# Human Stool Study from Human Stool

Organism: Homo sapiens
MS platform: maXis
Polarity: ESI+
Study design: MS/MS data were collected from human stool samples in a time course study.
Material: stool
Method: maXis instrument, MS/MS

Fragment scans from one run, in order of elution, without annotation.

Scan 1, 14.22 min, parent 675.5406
m/z | Intensity
--- | ---
149.129 | 10
175.146 | 12
215.177 | 9
221.152 | 12
235.161 | 10
247.165 | 11
247.235 | 8
265.245 | 10
283.257 | 19
321.246 | 10
339.259 | 18
340.266 | 12
357.270 | 100
358.273 | 26

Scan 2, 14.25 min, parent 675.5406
m/z | Intensity
--- | ---
175.139 | 17
193.119 | 26
215.175 | 31
217.193 | 17
229.186 | 17
247.160 | 16
261.182 | 31
265.246 | 23
283.257 | 17
284.260 | 15
339.262 | 16
340.277 | 21
357.270 | 100
358.274 | 35

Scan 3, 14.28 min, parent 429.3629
m/z | Intensity
--- | ---
119.077 | 15
137.094 | 15
149.093 | 28
163.109 | 28
165.087 | 100
166.089 | 34
177.088 | 39
187.104 | 14
191.101 | 37
205.124 | 20
219.130 | 30
247.162 | 17
427.288 | 17
429.363 | 16

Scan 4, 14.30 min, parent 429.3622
m/z | Intensity
--- | ---
135.076 | 15
151.069 | 14
163.109 | 29
165.086 | 100
166.089 | 19
173.130 | 12
177.086 | 19
187.148 | 15
191.098 | 25
205.118 | 15
219.133 | 14
303.231 | 13
427.329 | 16
429.357 | 21

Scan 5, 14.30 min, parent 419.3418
m/z | Intensity
--- | ---
99.054 | 10
153.051 | 100
154.057 | 33
155.057 | 10
192.930 | 11
221.050 | 12
223.143 | 10
275.095 | 11
298.066 | 10
350.182 | 10
365.239 | 20
373.216 | 10
375.235 | 10
417.316 | 14

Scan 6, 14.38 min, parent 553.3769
m/z | Intensity
--- | ---
126.991 | 10
190.900 | 12
198.004 | 11
198.214 | 12
203.144 | 10
211.094 | 12
219.154 | 10
221.009 | 11
245.089 | 11
263.196 | 14
313.172 | 100
314.171 | 21
501.482 | 10
553.374 | 51

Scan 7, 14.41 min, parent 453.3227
m/z | Intensity
--- | ---
112.996 | 9
170.957 | 7
187.031 | 100
188.034 | 18
188.998 | 10
193.999 | 7
207.007 | 8
243.098 | 7
311.066 | 7
315.114 | 8
342.306 | 8
367.165 | 7
405.252 | 8
440.370 | 7

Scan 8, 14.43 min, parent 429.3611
m/z | Intensity
--- | ---
149.090 | 29
151.074 | 14
163.106 | 27
165.087 | 100
166.090 | 27
167.066 | 31
177.086 | 27
179.066 | 12
179.099 | 12
189.120 | 14
191.104 | 22
205.116 | 25
233.147 | 15
429.356 | 17

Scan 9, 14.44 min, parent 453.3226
m/z | Intensity
--- | ---
119.005 | 8
133.101 | 6
142.060 | 6
143.947 | 7
157.028 | 7
168.048 | 7
187.031 | 100
188.032 | 9
303.301 | 7
342.317 | 8
411.147 | 10
426.211 | 6
438.370 | 7
453.322 | 10

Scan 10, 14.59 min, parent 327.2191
m/z | Intensity
--- | ---
188.018 | 9
192.872 | 8
194.862 | 9
210.880 | 9
212.877 | 11
217.885 | 11
220.865 | 9
225.078 | 10
230.856 | 15
233.894 | 16
243.877 | 10
263.040 | 10
283.196 | 14
327.218 | 100

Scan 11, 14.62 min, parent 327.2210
m/z | Intensity
--- | ---
118.963 | 16
158.959 | 10
165.110 | 10
185.096 | 11
187.216 | 9
202.852 | 9
203.890 | 10
215.888 | 9
230.895 | 9
245.880 | 9
251.908 | 11
261.886 | 15
325.206 | 11
327.219 | 100

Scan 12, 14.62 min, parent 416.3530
m/z | Intensity
--- | ---
107.051 | 6
108.054 | 6
119.080 | 6
137.060 | 10
146.147 | 6
150.064 | 21
151.071 | 100
152.074 | 29
164.081 | 5
177.082 | 7
191.102 | 16
192.105 | 7
414.325 | 5
416.354 | 28

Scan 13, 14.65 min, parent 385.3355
m/z | Intensity
--- | ---
95.082 | 16
97.062 | 45
109.062 | 100
121.094 | 14
123.075 | 22
123.116 | 12
133.093 | 14
147.114 | 19
159.109 | 26
163.107 | 15
173.126 | 24
177.157 | 15
191.134 | 13
385.335 | 70

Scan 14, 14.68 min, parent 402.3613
m/z | Intensity
--- | ---
107.084 | 11
133.093 | 9
161.127 | 18
163.144 | 14
175.144 | 19
201.162 | 8
215.173 | 9
229.194 | 16
239.026 | 8
258.226 | 9
261.247 | 10
284.244 | 10
400.346 | 13
402.360 | 100

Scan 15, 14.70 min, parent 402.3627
m/z | Intensity
--- | ---
95.083 | 11
119.080 | 12
133.096 | 12
135.113 | 34
137.130 | 11
147.113 | 38
161.126 | 23
163.146 | 11
175.139 | 15
189.161 | 14
201.160 | 12
261.249 | 14
369.337 | 10
402.361 | 100

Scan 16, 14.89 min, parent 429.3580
m/z | Intensity
--- | ---
107.080 | 14
136.077 | 14
149.094 | 20
163.110 | 16
165.086 | 100
166.092 | 27
175.103 | 18
177.082 | 40
187.108 | 17
191.099 | 22
205.117 | 19
219.131 | 17
233.143 | 16
427.292 | 21

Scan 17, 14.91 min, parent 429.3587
m/z | Intensity
--- | ---
107.081 | 6
137.090 | 6
149.093 | 13
163.109 | 15
164.077 | 20
165.085 | 100
166.088 | 12
175.104 | 6
177.087 | 14
191.101 | 13
205.114 | 8
206.122 | 8
219.129 | 8
429.358 | 9

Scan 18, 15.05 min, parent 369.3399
m/z | Intensity
--- | ---
107.082 | 42
109.099 | 27
119.083 | 39
121.094 | 20
133.098 | 44
135.112 | 32
147.111 | 71
149.125 | 28
159.115 | 32
161.128 | 100
175.141 | 23
201.155 | 23
327.220 | 22
369.344 | 32

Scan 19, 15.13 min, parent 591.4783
m/z | Intensity
--- | ---
293.199 | 6
295.213 | 19
296.215 | 7
321.226 | 6
322.241 | 5
323.244 | 39
323.309 | 9
324.256 | 17
325.243 | 7
401.784 | 4
470.259 | 4
565.936 | 4
589.460 | 20
591.476 | 100

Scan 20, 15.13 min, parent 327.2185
m/z | Intensity
--- | ---
116.966 | 8
121.099 | 8
150.026 | 8
158.954 | 9
202.854 | 8
207.060 | 9
217.878 | 11
220.854 | 8
231.205 | 8
233.893 | 11
235.881 | 16
273.111 | 8
325.205 | 12
327.220 | 100

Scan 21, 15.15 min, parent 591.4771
m/z | Intensity
--- | ---
141.125 | 5
142.936 | 6
231.974 | 4
277.077 | 5
291.226 | 5
293.200 | 9
295.214 | 34
296.219 | 11
323.241 | 13
574.222 | 5
589.359 | 5
589.411 | 5
589.463 | 11
591.477 | 100

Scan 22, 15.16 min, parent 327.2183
m/z | Intensity
--- | ---
117.956 | 14
133.103 | 10
186.212 | 17
210.882 | 12
220.857 | 12
232.864 | 10
233.890 | 15
243.882 | 17
247.033 | 13
251.174 | 10
251.905 | 13
309.132 | 13
325.200 | 25
327.218 | 100

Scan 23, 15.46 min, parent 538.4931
m/z | Intensity
--- | ---
236.229 | 4
252.257 | 10
253.249 | 4
264.258 | 100
265.261 | 18
266.265 | 4
282.267 | 12
283.269 | 4
369.311 | 3
520.490 | 4

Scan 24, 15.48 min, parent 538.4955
m/z | Intensity
--- | ---
143.190 | 4
252.259 | 17
256.255 | 8
264.258 | 100
265.262 | 26
282.267 | 23
283.270 | 5
369.306 | 5
502.476 | 4
520.466 | 4
520.495 | 7
535.319 | 6
536.293 | 5
538.494 | 5

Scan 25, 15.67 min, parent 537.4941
m/z | Intensity
--- | ---
141.043 | 16
187.115 | 26
219.004 | 16
264.259 | 38
282.271 | 26
285.993 | 14
327.214 | 15
355.303 | 17
369.380 | 17
383.786 | 15
386.951 | 14
449.297 | 17
535.306 | 40
537.491 | 100

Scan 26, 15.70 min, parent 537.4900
m/z | Intensity
--- | ---
114.138 | 14
188.117 | 16
215.146 | 15
236.171 | 14
252.260 | 15
264.255 | 22
301.196 | 15
313.718 | 14
315.798 | 14
340.279 | 18
355.292 | 23
370.314 | 20
535.306 | 48
537.497 | 100

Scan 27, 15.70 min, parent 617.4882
m/z | Intensity
--- | ---
133.079 | 7
273.073 | 7
318.233 | 6
321.227 | 100
321.281 | 7
322.234 | 17
345.047 | 6
416.114 | 6
428.766 | 6
457.168 | 6
505.203 | 7
533.540 | 10
537.989 | 8
617.485 | 100

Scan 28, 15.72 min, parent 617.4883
m/z | Intensity
--- | ---
202.140 | 3
209.105 | 3
212.963 | 3
213.959 | 3
321.227 | 52
322.224 | 20
322.285 | 3
323.114 | 3
323.230 | 4
324.240 | 3
457.134 | 3
587.078 | 3
603.552 | 3
617.486 | 100

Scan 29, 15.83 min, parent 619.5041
m/z | Intensity
--- | ---
161.065 | 10
164.927 | 10
188.993 | 10
246.793 | 10
265.140 | 12
291.217 | 10
321.220 | 15
323.243 | 50
324.244 | 18
330.100 | 10
335.332 | 10
531.059 | 10
617.493 | 36
619.502 | 100

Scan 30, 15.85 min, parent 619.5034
m/z | Intensity
--- | ---
88.032 | 5
113.879 | 5
172.092 | 4
199.821 | 4
200.966 | 4
321.222 | 8
323.243 | 53
324.249 | 9
325.307 | 5
385.248 | 4
479.557 | 4
617.352 | 4
617.488 | 11
619.502 | 100

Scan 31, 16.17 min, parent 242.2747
m/z | Intensity
--- | ---
75.911 | 11
100.107 | 16
130.154 | 17
131.155 | 10
142.154 | 93
143.155 | 24
172.063 | 13
182.084 | 11
183.062 | 11
184.201 | 29
186.212 | 57
202.126 | 15
219.908 | 12
242.273 | 100

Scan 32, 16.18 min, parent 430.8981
m/z | Intensity
--- | ---
104.988 | 7
123.108 | 6
128.102 | 6
158.958 | 100
167.989 | 8
184.877 | 10
222.101 | 6
226.943 | 76
269.028 | 6
294.033 | 7
294.920 | 6
313.852 | 7
345.195 | 7
428.716 | 6

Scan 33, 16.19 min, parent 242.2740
m/z | Intensity
--- | ---
100.109 | 13
121.959 | 11
122.082 | 11
124.107 | 11
128.133 | 11
130.152 | 19
139.091 | 11
142.155 | 100
162.987 | 15
183.084 | 11
184.201 | 12
185.200 | 11
186.213 | 17
242.272 | 86

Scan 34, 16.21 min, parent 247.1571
m/z | Intensity
--- | ---
107.057 | 9
124.083 | 100
125.085 | 5
148.080 | 36
149.082 | 4
165.106 | 14
189.105 | 3

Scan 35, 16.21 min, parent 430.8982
m/z | Intensity
--- | ---
70.022 | 8
90.972 | 25
120.932 | 9
156.870 | 7
158.957 | 100
167.984 | 7
184.878 | 9
226.942 | 77
254.960 | 8
268.046 | 13
279.243 | 9
428.215 | 8
429.154 | 8
429.230 | 9

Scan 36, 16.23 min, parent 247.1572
m/z | Intensity
--- | ---
107.058 | 10
124.082 | 100
125.086 | 11
148.081 | 35
149.083 | 5
165.107 | 17
189.105 | 6

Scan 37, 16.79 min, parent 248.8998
m/z | Intensity
--- | ---
97.993 | 11
113.961 | 12
115.961 | 100
124.085 | 18
131.973 | 10
133.970 | 19
135.914 | 10
157.985 | 17
181.922 | 9
201.876 | 10
203.915 | 11
206.930 | 11
208.912 | 9
224.932 | 13

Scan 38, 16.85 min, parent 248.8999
m/z | Intensity
--- | ---
113.965 | 13
115.959 | 100
122.058 | 8
124.088 | 9
133.968 | 20
134.964 | 8
144.915 | 8
174.898 | 8
178.993 | 9
196.964 | 8
203.931 | 12
209.890 | 7
218.892 | 8
242.899 | 9

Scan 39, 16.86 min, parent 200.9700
m/z | Intensity
--- | ---
96.939 | 37
97.934 | 29
97.971 | 27
114.971 | 24
115.977 | 77
116.976 | 29
117.933 | 42
131.973 | 100
132.969 | 30
141.939 | 34
141.968 | 48
149.986 | 39
158.966 | 26
159.968 | 22

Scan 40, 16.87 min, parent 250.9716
m/z | Intensity
--- | ---
113.960 | 15
115.960 | 100
116.961 | 10
131.968 | 14
133.971 | 30
155.983 | 11
173.918 | 11
177.915 | 15
184.857 | 12
185.925 | 15
201.867 | 11
217.005 | 11
219.877 | 14
224.928 | 13

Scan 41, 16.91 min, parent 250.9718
m/z | Intensity
--- | ---
113.963 | 25
114.960 | 22
115.882 | 15
115.959 | 100
115.980 | 12
116.962 | 19
133.971 | 39
185.929 | 18
187.936 | 13
199.016 | 13
201.868 | 15
203.881 | 13
205.926 | 12
234.150 | 14
